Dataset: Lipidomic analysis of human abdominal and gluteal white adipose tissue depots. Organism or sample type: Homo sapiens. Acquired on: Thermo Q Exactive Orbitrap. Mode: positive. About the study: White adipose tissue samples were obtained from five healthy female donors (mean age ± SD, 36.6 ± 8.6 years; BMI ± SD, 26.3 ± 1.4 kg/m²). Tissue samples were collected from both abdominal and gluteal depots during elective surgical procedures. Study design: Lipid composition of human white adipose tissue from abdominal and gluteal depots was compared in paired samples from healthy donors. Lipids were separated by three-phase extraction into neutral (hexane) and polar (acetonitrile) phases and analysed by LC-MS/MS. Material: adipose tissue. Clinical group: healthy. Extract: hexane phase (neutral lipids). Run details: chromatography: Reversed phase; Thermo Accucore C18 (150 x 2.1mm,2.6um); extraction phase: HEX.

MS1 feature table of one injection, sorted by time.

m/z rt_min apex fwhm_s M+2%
896.7712 20.06 9.1e7 13 -
860.7719 20.11 8.0e8 16 18
950.8177 20.11 1.9e8 16 23
865.7266 20.11 2.2e7 13 16
881.7017 20.11 2.7e6 13 -
901.7257 20.11 2.5e6 10 -
563.5046 20.11 2.4e6 18 -
808.7408 20.15 3.4e8 13 16
912.8025 20.15 2.9e7 18 22
936.8022 20.15 1.5e7 13 -
813.6958 20.15 1.1e7 13 14
976.8324 20.15 6.2e6 21 39
955.7729 20.15 5.3e6 16 21
924.8026 20.19 7.8e8 16 22
929.7573 20.19 2.2e7 16 22
945.7340 20.19 3.0e6 10 63
924.7062 20.24 5.3e6 13 -
924.7257 20.24 4.2e6 10 -
782.7248 20.28 2.9e7 10 -
879.7418 20.32 4.0e7 16 19
874.8595 20.32 1.4e7 13 -
874.9275 20.32 4.7e6 13 -
895.7165 20.32 4.6e6 16 -
874.7882 20.37 3.1e9 13 20
575.5047 20.37 1.5e7 21 -
603.5362 20.37 6.9e6 18 14
857.7640 20.37 2.9e6 16 -
905.7565 20.45 1.4e7 13 -
900.8958 20.45 1.1e7 16 -
901.8796 20.45 4.5e6 16 -
900.9220 20.45 4.1e6 13 -
900.8023 20.50 1.8e9 13 21
848.6881 20.50 1.4e7 13 -
848.7049 20.50 1.1e7 13 -
901.7312 20.50 7.7e6 13 -
848.8812 20.50 4.4e6 16 -
883.7726 20.50 2.2e6 10 -
848.7723 20.54 2.1e9 13 18
549.4889 20.54 1.0e7 31 7
879.8029 20.63 2.7e6 18 -
874.7875 20.67 2.7e9 21 20
577.5203 20.67 7.0e6 24 10
857.7620 20.67 4.2e6 13 -
875.6502 20.67 2.6e6 24 -
895.7166 20.67 2.6e6 29 -
822.7566 20.71 9.6e8 18 16
879.7416 20.71 2.2e7 31 18
601.5204 20.71 6.0e6 34 -
875.9052 20.71 3.5e6 37 -
876.8816 20.71 3.0e6 16 -
823.8234 20.71 2.1e6 16 -
827.7111 20.76 8.4e6 29 19
822.8382 20.76 5.3e6 21 -
976.8343 20.76 2.0e6 21 -
853.7273 20.85 1.8e7 21 20
523.4733 20.89 7.8e6 24 -
551.5050 20.89 6.2e6 16 -
938.8166 20.89 3.5e6 26 -
856.7757 20.89 2.2e6 21 -
888.8025 20.93 4.4e8 29 19
796.7408 20.93 3.8e8 16 16
952.8331 20.93 6.0e7 31 24
801.6955 20.93 6.6e6 16 -
912.8015 20.93 5.6e6 23 -
834.7558 20.98 1.0e7 16 -
886.7867 20.98 8.3e6 21 -
914.8177 21.02 6.6e7 24 24
950.8181 21.02 4.2e7 13 -
806.7613 21.02 2.9e6 24 -
906.7931 21.02 2.3e6 10 -
862.7876 21.06 1.2e9 13 18
926.8181 21.06 2.4e8 16 23
931.7733 21.06 5.6e6 18 25
563.5046 21.06 4.9e6 21 10
867.7421 21.11 2.8e7 16 19
832.7773 21.11 2.9e6 21 -
883.7161 21.11 2.5e6 16 34
589.5205 21.11 2.4e6 21 -
810.7563 21.15 7.6e7 13 17
860.7719 21.15 1.5e7 13 -
978.8491 21.15 6.5e6 24 29
808.7398 21.15 6.0e6 13 -
917.8311 21.15 3.6e6 26 -
934.8218 21.15 2.9e6 13 -
815.7115 21.15 2.6e6 10 -
780.7460 21.15 2.4e6 16 -
924.8021 21.19 3.0e7 13 -
891.8130 21.19 2.0e7 29 -
893.7576 21.19 1.2e7 24 20
537.4889 21.19 3.1e6 16 -
846.7565 21.19 2.9e6 34 -
836.7722 21.24 6.9e8 10 18
841.7275 21.24 2.1e7 13 16
940.8339 21.24 9.5e6 13 23
909.8144 21.24 3.6e6 8 -
907.7728 21.33 3.9e7 13 17
902.7453 21.33 1.6e7 16 19
923.7517 21.33 3.0e6 16 -
902.8193 21.37 3.2e9 16 21
885.7990 21.37 2.8e6 16 -
603.5358 21.41 2.1e7 18 10
902.8931 21.41 1.7e7 16 -
928.8325 21.46 1.1e8 13 27
876.7327 21.59 1.5e7 18 26
859.7760 21.59 3.8e6 11 -
876.9433 21.59 3.7e6 16 -
876.8037 21.63 3.0e9 18 19
897.7297 21.63 2.7e6 18 -
902.7240 21.72 4.4e6 18 -
850.7880 21.81 1.9e9 18 18
577.5201 21.81 2.2e7 29 -
858.7919 21.81 4.3e6 29 -
855.7422 21.85 2.5e7 24 17
833.7583 21.85 2.5e6 11 35
850.6546 21.85 2.4e6 16 -
871.7161 21.85 2.1e6 21 -
549.4890 21.85 2.0e6 18 -
888.8013 21.90 1.5e7 21 -
806.7608 21.90 2.7e6 16 -
917.8367 21.94 6.5e7 31 -
881.7571 21.94 2.6e7 21 19
907.7728 21.94 6.2e6 37 -
884.8062 21.94 5.7e6 13 -
575.5045 21.94 2.3e6 16 -
832.7766 21.99 6.4e6 13 -
579.5357 21.99 2.1e6 16 -
824.7721 22.03 7.5e8 13 17
551.5046 22.03 1.5e7 26 -
523.4731 22.03 2.3e6 16 -
862.7870 22.07 5.7e7 13 -
829.7271 22.07 1.7e7 16 18
834.7926 22.07 1.0e7 29 15
914.8175 22.07 4.7e6 16 -
954.8491 22.12 3.9e7 13 -
591.5361 22.12 3.0e6 24 -
890.8183 22.16 7.7e8 16 20
916.8334 22.16 9.8e7 31 -
895.7732 22.16 2.6e7 16 19
918.8408 22.16 2.2e7 31 -
874.7869 22.16 1.0e7 45 -
860.8085 22.16 9.4e6 16 -
942.8482 22.16 6.0e6 37 -
911.7493 22.16 2.7e6 13 27
910.8229 22.16 2.5e6 39 -
846.7564 22.16 2.1e6 42 -
838.7877 22.20 9.8e7 13 16
980.8637 22.20 4.7e6 29 -
843.7437 22.20 3.8e6 13 24
921.7888 22.20 3.5e6 26 20
846.7931 22.20 2.0e6 16 -
808.7774 22.25 1.1e7 16 15
952.8328 22.25 5.5e6 13 -
836.7715 22.29 1.8e7 13 -
864.8033 22.34 4.6e8 16 19
869.7583 22.34 1.8e7 16 19
930.7736 22.34 5.7e6 16 -
930.8500 22.38 1.1e9 16 23
935.8035 22.38 3.9e7 16 20
951.7775 22.38 3.9e6 16 30
1003.7946 22.38 3.3e6 16 26
956.8641 22.42 7.7e7 16 29
631.5676 22.42 3.4e6 18 10
961.8220 22.42 3.1e6 16 -
782.7598 22.42 2.6e6 13 -
886.8256 22.47 6.3e6 13 -
982.8782 22.47 6.2e6 16 28
912.8369 22.47 2.6e6 13 -
925.7614 22.55 4.2e6 24 -
977.7787 22.55 3.6e6 21 30
909.7882 22.60 5.0e7 24 21
904.8353 22.64 2.6e9 16 21
603.5360 22.64 7.7e6 18 -
887.8068 22.64 2.7e6 11 -
904.9288 22.69 1.4e7 21 21
904.9081 22.69 1.2e7 16 -
605.5518 22.69 1.2e7 29 -
904.9555 22.69 5.1e6 16 -
905.0075 22.69 2.1e6 18 -
860.8095 22.73 1.3e7 13 -
888.8392 22.82 5.5e6 18 -
878.8196 22.86 2.0e9 18 20
577.5204 22.86 9.3e6 18 -
580.5391 22.86 3.1e6 32 -
883.7735 22.91 4.5e7 24 20
899.7459 22.91 3.4e6 24 29
834.7921 22.95 8.9e6 16 -
951.7584 22.95 3.6e6 21 18
916.8325 22.99 1.0e7 13 -
912.8374 22.99 3.0e6 13 -
862.8243 23.08 2.5e7 16 19
852.8036 23.12 6.2e8 13 18
857.7584 23.12 2.8e7 16 20
890.8177 23.12 2.5e7 16 -
579.5362 23.12 6.6e6 29 -
551.5047 23.12 4.8e6 16 8
982.8796 23.12 3.0e6 34 -
873.7318 23.12 2.7e6 16 24
925.7480 23.12 2.5e6 11 -
918.8495 23.17 1.4e8 16 23
923.8048 23.17 6.6e6 21 27
